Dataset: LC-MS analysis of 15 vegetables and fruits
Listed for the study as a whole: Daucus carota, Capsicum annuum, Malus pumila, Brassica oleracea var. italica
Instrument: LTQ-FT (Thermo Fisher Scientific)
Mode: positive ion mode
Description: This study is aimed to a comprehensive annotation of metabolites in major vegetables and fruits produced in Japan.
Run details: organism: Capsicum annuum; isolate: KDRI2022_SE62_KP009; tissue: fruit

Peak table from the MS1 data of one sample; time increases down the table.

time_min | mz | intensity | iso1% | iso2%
56.61 | 773.408 | 8.7e4 | - | -
56.61 | 861.544 | 6.2e4 | 54 | -
56.61 | 949.265 | 4.8e4 | - | -
56.61 | 627.339 | 4.1e4 | - | -
56.61 | 751.777 | 2.7e4 | - | -
56.66 | 737.374 | 1.5e5 | 45 | -
56.66 | 846.065 | 2.9e4 | - | -
56.71 | 271.242 | 7.8e4 | - | -
56.74 | 839.363 | 1.3e5 | - | -
56.74 | 717.507 | 1.0e5 | 43 | -
56.74 | 823.372 | 9.8e4 | - | -
56.74 | 898.572 | 9.7e4 | - | -
56.74 | 1453.720 | 8.8e4 | - | -
56.74 | 695.328 | 7.5e4 | - | -
56.74 | 677.314 | 7.5e4 | - | -
56.74 | 1171.686 | 6.4e4 | - | -
56.74 | 753.229 | 5.9e4 | - | -
56.74 | 1165.491 | 5.7e4 | - | -
56.74 | 1273.682 | 5.4e4 | - | -
56.74 | 699.498 | 4.9e4 | - | -
56.74 | 735.518 | 4.5e4 | - | -
56.74 | 557.172 | 4.4e4 | - | -
56.74 | 847.071 | 3.8e4 | 122 | -
56.74 | 1063.486 | 3.7e4 | - | -
56.74 | 1148.499 | 3.5e4 | - | -
56.74 | 249.060 | 3.2e4 | - | -
56.74 | 823.213 | 1.7e4 | - | -
56.79 | 575.321 | 1.6e5 | - | -
56.79 | 985.425 | 1.5e5 | - | -
56.79 | 675.750 | 9.4e4 | - | -
56.79 | 1009.617 | 8.8e4 | - | -
56.79 | 1471.760 | 8.2e4 | - | -
56.79 | 969.404 | 7.0e4 | 70 | -
56.79 | 842.383 | 6.6e4 | - | -
56.79 | 575.182 | 6.3e4 | 26 | -
56.79 | 1147.478 | 5.9e4 | - | -
56.79 | 1021.436 | 5.6e4 | - | -
56.79 | 573.167 | 4.8e4 | - | -
56.79 | 411.253 | 4.8e4 | - | -
56.79 | 1151.505 | 3.9e4 | - | -
56.79 | 395.257 | 3.8e4 | - | -
56.79 | 771.234 | 3.6e4 | - | -
56.79 | 290.086 | 3.3e4 | - | -
56.79 | 859.394 | 2.9e4 | - | -
56.79 | 417.299 | 2.8e4 | - | -
56.82 | 977.394 | 1.3e5 | 76 | -
56.82 | 1007.438 | 7.4e4 | - | -
56.82 | 591.177 | 6.5e4 | - | -
56.82 | 1007.922 | 6.3e4 | 76 | -
56.82 | 447.151 | 5.2e4 | - | -
56.82 | 969.416 | 5.0e4 | 98 | -
56.82 | 301.215 | 4.2e4 | - | -
56.82 | 702.520 | 3.6e4 | - | -
56.82 | 999.442 | 3.5e4 | - | -
56.86 | 1009.628 | 7.5e4 | - | -
56.86 | 631.224 | 6.7e4 | - | -
56.86 | 1081.520 | 5.2e4 | 60 | -
56.86 | 1127.626 | 5.2e4 | - | -
56.86 | 840.366 | 4.5e4 | - | -
56.86 | 391.284 | 3.1e4 | - | -
56.86 | 999.931 | 2.9e4 | - | -
56.86 | 562.072 | 2.2e4 | - | -
56.86 | 754.242 | 2.0e4 | - | -
56.90 | 485.165 | 1.3e5 | 28 | -
56.90 | 602.316 | 9.8e4 | - | -
56.90 | 744.428 | 3.5e4 | - | -
56.96 | 949.283 | 3.7e4 | - | -
57.01 | 1233.430 | 4.5e4 | - | -
57.01 | 344.150 | 4.0e4 | - | -
57.01 | 573.307 | 2.3e4 | - | -
57.04 | 1042.613 | 6.2e4 | - | -
57.04 | 899.416 | 3.4e4 | 55 | -
57.04 | 1326.694 | 3.4e4 | - | -
57.04 | 1221.677 | 3.3e4 | 80 | -
57.04 | 920.459 | 1.4e4 | - | -
57.08 | 748.642 | 5.6e4 | - | -
57.08 | 1166.496 | 3.2e4 | - | -
57.08 | 719.366 | 2.2e4 | - | -
57.11 | 1311.544 | 2.7e4 | - | -
57.14 | 951.377 | 7.6e4 | 43 | -
57.14 | 1167.504 | 6.0e4 | 65 | -
57.14 | 967.418 | 4.5e4 | - | -
57.14 | 548.379 | 2.7e4 | - | -
57.14 | 1006.464 | 2.0e4 | - | -
57.19 | 857.245 | 1.5e5 | 31 | -
57.19 | 901.443 | 1.5e5 | 45 | -
57.19 | 1149.496 | 1.4e5 | 58 | -
57.19 | 987.442 | 1.4e5 | 46 | -
57.19 | 1009.624 | 1.2e5 | 60 | -
57.19 | 882.579 | 1.2e5 | - | -
57.19 | 701.513 | 1.1e5 | 53 | -
57.19 | 413.268 | 1.0e5 | 28 | -
57.19 | 1171.678 | 7.3e4 | - | -
57.19 | 679.332 | 7.2e4 | - | -
57.19 | 1351.747 | 5.5e4 | - | -
57.19 | 719.524 | 4.9e4 | - | -
57.19 | 395.259 | 4.6e4 | - | -
57.19 | 847.569 | 4.2e4 | 72 | -
57.19 | 825.378 | 3.8e4 | - | -
57.19 | 265.143 | 3.6e4 | - | -
57.19 | 613.688 | 3.4e4 | - | -
57.19 | 959.678 | 3.4e4 | - | -
57.19 | 845.086 | 2.5e4 | - | -
57.19 | 680.327 | 2.3e4 | - | -
57.24 | 1050.425 | 1.6e5 | 90 | -
57.24 | 497.113 | 1.4e5 | 22 | -
57.24 | 479.103 | 1.1e5 | 28 | -
57.24 | 677.177 | 7.4e4 | - | -
57.24 | 1042.939 | 7.0e4 | - | -
57.24 | 423.105 | 4.8e4 | - | -
57.24 | 485.309 | 4.6e4 | - | -
57.24 | 865.584 | 4.5e4 | - | -
57.24 | 1351.725 | 4.4e4 | - | -
57.24 | 919.467 | 3.5e4 | - | -
57.24 | 874.284 | 3.4e4 | - | -
57.24 | 824.375 | 3.1e4 | - | -
57.24 | 1472.771 | 3.0e4 | - | -
57.24 | 592.215 | 2.4e4 | - | -
57.28 | 964.825 | 5.0e4 | - | -
57.33 | 693.310 | 5.8e4 | - | -
57.33 | 711.321 | 4.1e4 | - | -
57.33 | 557.311 | 2.0e4 | - | -
57.33 | 754.368 | 1.5e4 | - | -
57.37 | 934.389 | 6.5e4 | - | -
57.37 | 899.435 | 3.3e4 | - | -
57.37 | 918.440 | 2.5e4 | - | -
57.37 | 735.533 | 1.6e4 | - | -
57.44 | 401.180 | 9.8e4 | - | -
57.44 | 439.135 | 2.8e4 | - | -
57.51 | 446.239 | 5.4e4 | - | -
57.51 | 383.170 | 4.8e4 | - | -
57.58 | 949.277 | 3.6e4 | - | -
57.58 | 759.412 | 2.6e4 | - | -
57.58 | 721.247 | 2.2e4 | - | -
57.58 | 769.197 | 2.0e4 | - | -
57.58 | 671.542 | 1.6e4 | - | -
57.58 | 432.222 | 1.5e4 | - | -
57.62 | 787.214 | 4.1e4 | - | -
57.62 | 744.422 | 3.7e4 | - | -
57.65 | 805.223 | 2.3e4 | - | -
57.65 | 845.069 | 1.9e4 | - | -
57.69 | 323.112 | 6.1e4 | - | -
57.69 | 1020.436 | 1.4e4 | - | -
57.73 | 643.158 | 2.2e4 | - | -
57.73 | 289.253 | 1.3e4 | - | -
57.77 | 1045.631 | 9.3e4 | - | -
57.77 | 674.482 | 6.0e4 | - | -
57.77 | 747.087 | 5.6e4 | - | -
57.77 | 1187.686 | 5.1e4 | - | -
57.77 | 1148.494 | 4.0e4 | - | -
57.77 | 1291.694 | 4.0e4 | - | -
57.77 | 395.118 | 3.7e4 | - | -
57.77 | 1183.513 | 3.4e4 | - | -
57.77 | 1008.599 | 3.0e4 | - | -
57.77 | 1124.107 | 2.9e4 | - | -
57.77 | 1061.640 | 2.5e4 | - | -
57.77 | 283.205 | 2.0e4 | - | -
57.82 | 897.571 | 1.4e5 | 51 | 19
57.82 | 677.317 | 1.4e5 | 35 | -
57.82 | 1021.448 | 1.3e5 | 53 | -
57.82 | 717.507 | 1.2e5 | 50 | -
57.82 | 969.408 | 1.1e5 | 79 | -
57.82 | 757.399 | 9.4e4 | 40 | -
57.82 | 479.103 | 9.3e4 | 18 | -
57.82 | 775.413 | 8.9e4 | 39 | -
57.82 | 1045.643 | 7.9e4 | - | -
57.82 | 695.326 | 7.6e4 | - | -
57.82 | 575.182 | 6.9e4 | - | -
57.82 | 699.498 | 6.4e4 | 53 | -
57.82 | 1165.489 | 6.1e4 | 69 | -
57.82 | 845.556 | 5.7e4 | - | -
57.82 | 412.116 | 5.1e4 | - | -
57.82 | 842.386 | 4.7e4 | - | -
57.82 | 1127.618 | 4.7e4 | - | -
57.82 | 735.525 | 4.3e4 | - | -
57.82 | 1273.672 | 3.9e4 | - | -
57.82 | 821.363 | 3.5e4 | - | -
57.82 | 538.141 | 3.4e4 | - | -
57.82 | 1183.491 | 3.4e4 | - | -
57.82 | 874.267 | 3.3e4 | - | -
57.82 | 557.311 | 3.2e4 | - | -
57.82 | 971.411 | 2.7e4 | - | -
57.82 | 718.328 | 2.5e4 | - | -
57.82 | 592.217 | 2.4e4 | - | -
57.82 | 750.983 | 2.2e4 | - | -
57.82 | 465.283 | 2.1e4 | - | -
57.82 | 1455.758 | 2.0e4 | - | -
57.82 | 822.221 | 1.5e4 | - | -
57.85 | 857.267 | 1.1e5 | - | -
57.85 | 823.375 | 1.0e5 | 46 | -
57.85 | 1471.759 | 8.1e4 | 78 | -
57.85 | 1454.728 | 3.9e4 | - | -
57.85 | 976.889 | 3.5e4 | - | -
57.85 | 962.242 | 3.4e4 | - | -
57.85 | 861.559 | 3.3e4 | 62 | -
57.85 | 659.311 | 3.2e4 | - | -
57.85 | 823.231 | 1.7e4 | - | -
57.89 | 789.328 | 3.9e4 | - | -
57.89 | 613.690 | 3.2e4 | - | -
57.89 | 446.260 | 1.3e4 | - | -
57.93 | 787.305 | 7.7e4 | - | -
57.93 | 619.260 | 4.3e4 | - | -
57.93 | 254.103 | 1.6e4 | - | -
57.97 | 1481.680 | 1.5e5 | 79 | -
57.97 | 765.317 | 1.1e5 | - | -
57.97 | 768.303 | 1.0e5 | 70 | -
57.97 | 277.143 | 8.6e4 | - | -
57.97 | 1013.374 | 7.8e4 | 51 | -
57.97 | 851.315 | 7.1e4 | 43 | -
57.97 | 295.154 | 6.0e4 | - | -
57.97 | 705.262 | 5.9e4 | - | -
57.97 | 760.319 | 5.6e4 | 70 | -
57.97 | 873.491 | 4.7e4 | 48 | -
57.97 | 867.314 | 4.6e4 | 31 | -
57.97 | 1215.630 | 4.3e4 | - | -
57.97 | 1325.700 | 1.9e4 | - | -
57.97 | 869.325 | 1.9e4 | - | -
57.97 | 719.217 | 1.8e4 | - | -
58.02 | 831.400 | 2.4e4 | - | -
58.02 | 534.147 | 1.8e4 | - | -
58.02 | 1221.671 | 1.5e4 | - | -
58.05 | 907.502 | 2.9e4 | - | -
58.05 | 1042.600 | 2.8e4 | - | -
58.05 | 607.309 | 2.4e4 | - | -
58.05 | 735.224 | 2.2e4 | - | -
58.09 | 763.281 | 3.0e4 | - | -
58.09 | 864.560 | 2.6e4 | - | -
58.09 | 893.546 | 1.6e4 | - | -
58.09 | 735.514 | 1.2e4 | - | -
58.12 | 501.174 | 3.9e4 | - | -
58.16 | 702.514 | 1.9e4 | - | -
58.16 | 611.605 | 1.8e4 | - | -
58.16 | 1095.328 | 1.8e4 | - | -
58.20 | 334.294 | 5.7e4 | - | -
58.20 | 1149.494 | 3.4e4 | - | -
58.20 | 682.183 | 3.1e4 | - | -
58.20 | 1050.426 | 2.9e4 | - | -
58.20 | 1007.578 | 2.7e4 | - | -
58.20 | 693.316 | 1.9e4 | - | -
58.20 | 343.266 | 1.7e4 | - | -
58.20 | 865.575 | 1.7e4 | - | -
58.20 | 1051.933 | 1.2e4 | - | -
58.24 | 608.202 | 2.8e4 | - | -
58.24 | 831.394 | 2.1e4 | - | -
58.27 | 591.176 | 6.1e4 | - | -
58.27 | 962.244 | 3.0e4 | - | -
58.27 | 823.384 | 2.8e4 | - | -
58.27 | 1006.438 | 2.1e4 | - | -
58.27 | 861.538 | 1.7e4 | - | -
58.27 | 896.870 | 1.2e4 | - | -
58.30 | 1133.479 | 7.1e4 | 62 | -
58.30 | 969.902 | 4.0e4 | - | -
58.30 | 978.406 | 3.9e4 | 69 | -
58.30 | 1135.500 | 2.3e4 | - | -
58.30 | 1029.626 | 2.2e4 | - | -
58.30 | 1022.460 | 1.9e4 | - | -
58.30 | 1150.505 | 1.8e4 | - | -
58.30 | 1008.595 | 1.7e4 | - | -
58.30 | 883.572 | 1.3e4 | - | -
58.30 | 464.275 | 1.2e4 | - | -
58.34 | 1471.747 | 2.4e4 | - | -
58.34 | 1006.455 | 2.3e4 | - | -
58.34 | 700.510 | 1.4e4 | - | -
58.34 | 889.209 | 1.2e4 | - | -
58.37 | 775.409 | 4.8e4 | - | -
58.37 | 757.398 | 2.6e4 | - | -
58.37 | 1113.318 | 2.3e4 | - | -
58.37 | 1125.861 | 1.7e4 | - | -
58.41 | 534.146 | 2.6e4 | - | -
58.41 | 881.277 | 1.4e4 | - | -
58.44 | 375.091 | 1.7e4 | - | -
58.48 | 537.144 | 4.9e4 | - | -
58.48 | 748.647 | 3.6e4 | - | -
58.48 | 999.407 | 2.1e4 | - | -
58.48 | 670.709 | 2.1e4 | - | -
58.48 | 701.207 | 1.9e4 | - | -
58.48 | 822.216 | 1.7e4 | - | -
58.48 | 719.226 | 1.6e4 | - | -
58.51 | 752.419 | 6.3e4 | - | -
58.51 | 555.155 | 5.6e4 | 27 | -
58.51 | 968.392 | 4.9e4 | 103 | -
58.51 | 964.823 | 3.2e4 | - | -
58.51 | 753.436 | 2.5e4 | - | -
58.51 | 1069.424 | 1.8e4 | - | -
58.51 | 1039.563 | 1.4e4 | - | -
58.54 | 277.143 | 3.1e4 | - | -
58.54 | 765.312 | 2.9e4 | - | -
58.54 | 1233.481 | 2.8e4 | - | -
58.54 | 735.217 | 2.7e4 | - | -
58.54 | 893.532 | 2.4e4 | - | -
58.54 | 606.137 | 2.2e4 | - | -
58.54 | 719.519 | 2.2e4 | - | -
58.54 | 516.317 | 2.2e4 | - | -
58.54 | 961.407 | 2.1e4 | - | -
58.54 | 718.213 | 2.0e4 | - | -
58.54 | 519.138 | 1.9e4 | - | -
58.54 | 869.339 | 1.8e4 | - | -
58.58 | 768.304 | 5.2e4 | 76 | -
58.58 | 295.154 | 3.1e4 | - | -
58.58 | 1050.414 | 2.7e4 | - | -
58.58 | 619.261 | 2.5e4 | - | -
58.58 | 538.145 | 1.5e4 | - | -
58.58 | 357.081 | 1.4e4 | - | -
58.61 | 1053.563 | 8.8e4 | 63 | 28
58.61 | 1013.371 | 5.4e4 | - | -
58.61 | 1019.448 | 3.3e4 | - | -
58.61 | 705.260 | 2.9e4 | - | -
58.61 | 760.317 | 2.6e4 | - | -
58.61 | 867.310 | 2.1e4 | - | -
58.61 | 863.260 | 1.4e4 | - | -
58.64 | 851.316 | 3.6e4 | - | -
58.64 | 908.406 | 3.0e4 | - | -
58.64 | 394.893 | 1.7e4 | - | -
58.64 | 877.546 | 1.6e4 | - | -
58.64 | 861.213 | 1.4e4 | - | -
58.64 | 1022.445 | 1.4e4 | - | -
58.68 | 1187.677 | 3.2e4 | 63 | -
58.68 | 1042.619 | 3.0e4 | - | -
58.68 | 694.204 | 2.7e4 | - | -
58.68 | 786.205 | 1.9e4 | - | -
58.68 | 643.163 | 1.9e4 | - | -
58.68 | 1029.635 | 1.8e4 | - | -
58.71 | 602.315 | 2.9e4 | - | -
58.71 | 858.265 | 2.7e4 | - | -
58.71 | 883.386 | 2.4e4 | - | -
58.71 | 845.380 | 2.0e4 | - | -
58.71 | 757.403 | 1.9e4 | - | -
58.71 | 805.212 | 1.8e4 | - | -
58.71 | 883.575 | 1.7e4 | - | -
58.71 | 611.604 | 1.6e4 | - | -
58.71 | 521.151 | 1.6e4 | - | -
58.71 | 896.351 | 1.1e4 | - | -
58.75 | 927.364 | 1.3e5 | 55 | 17
58.75 | 1009.616 | 4.2e4 | - | -
58.75 | 1007.617 | 2.4e4 | - | -
58.75 | 343.266 | 1.9e4 | - | -
58.75 | 735.518 | 1.9e4 | - | -
58.75 | 805.221 | 1.8e4 | - | -
58.75 | 1061.628 | 1.6e4 | - | -
58.75 | 1004.428 | 1.6e4 | - | -
58.75 | 751.188 | 1.4e4 | - | -
58.75 | 578.338 | 1.4e4 | - | -
58.75 | 1023.607 | 1.4e4 | - | -
58.75 | 737.245 | 1.1e4 | - | -
58.78 | 1041.595 | 4.8e4 | 119 | -
58.78 | 917.435 | 2.4e4 | - | -
58.78 | 1124.109 | 2.1e4 | - | -
58.78 | 902.446 | 1.7e4 | - | -
58.78 | 625.150 | 1.7e4 | - | -
58.78 | 683.188 | 1.6e4 | - | -
58.78 | 719.529 | 1.5e4 | - | -
58.78 | 325.208 | 1.1e4 | - | -
58.81 | 418.207 | 4.6e4 | - | -
58.81 | 853.374 | 3.1e4 | 106 | -
58.81 | 864.576 | 3.0e4 | - | -
58.81 | 831.407 | 1.9e4 | - | -
58.81 | 767.190 | 1.7e4 | - | -
58.81 | 1188.671 | 1.6e4 | - | -
58.81 | 1149.468 | 1.2e4 | - | -
58.85 | 1042.445 | 3.2e4 | - | -
58.85 | 770.259 | 2.2e4 | - | -
58.85 | 420.222 | 2.2e4 | - | -
58.85 | 562.952 | 2.1e4 | - | -
58.85 | 875.512 | 1.9e4 | - | -
58.85 | 822.222 | 1.6e4 | - | -
58.85 | 411.258 | 1.1e4 | - | -
58.88 | 717.208 | 5.1e4 | - | -
58.88 | 893.546 | 2.5e4 | - | -
58.88 | 592.317 | 2.1e4 | - | -
58.88 | 611.340 | 1.7e4 | - | -
58.88 | 895.551 | 1.5e4 | - | -
58.88 | 705.263 | 1.4e4 | - | -
58.88 | 841.135 | 1.3e4 | - | -
58.88 | 701.217 | 1.3e4 | - | -
59.03 | 794.451 | 4.5e4 | 50 | -
59.03 | 253.031 | 4.1e4 | - | -
59.03 | 255.027 | 1.6e4 | - | -
59.09 | 789.326 | 2.2e4 | - | -
59.18 | 926.397 | 1.1e5 | 96 | -
59.18 | 918.411 | 6.9e4 | 95 | -
59.18 | 753.231 | 3.6e4 | - | -
59.18 | 1131.477 | 2.8e4 | - | -
59.18 | 735.225 | 2.6e4 | - | -
59.18 | 902.458 | 2.2e4 | - | -
59.18 | 694.194 | 1.2e4 | - | -
59.22 | 987.443 | 9.2e4 | - | -
59.22 | 701.514 | 7.9e4 | 42 | -
59.22 | 901.442 | 6.8e4 | 39 | -
59.22 | 1437.750 | 3.3e4 | 91 | -
59.22 | 1351.768 | 3.0e4 | 91 | -
59.22 | 721.378 | 2.5e4 | - | -
59.22 | 932.485 | 2.5e4 | - | -
59.22 | 949.265 | 2.3e4 | - | -
59.22 | 847.060 | 2.2e4 | 149 | -
59.22 | 786.197 | 2.0e4 | - | -
59.22 | 290.086 | 1.8e4 | - | -
59.22 | 757.392 | 1.4e4 | - | -
59.26 | 1189.689 | 1.6e5 | 65 | 29
59.26 | 803.208 | 1.2e5 | 30 | -
59.26 | 740.393 | 8.2e4 | 45 | -
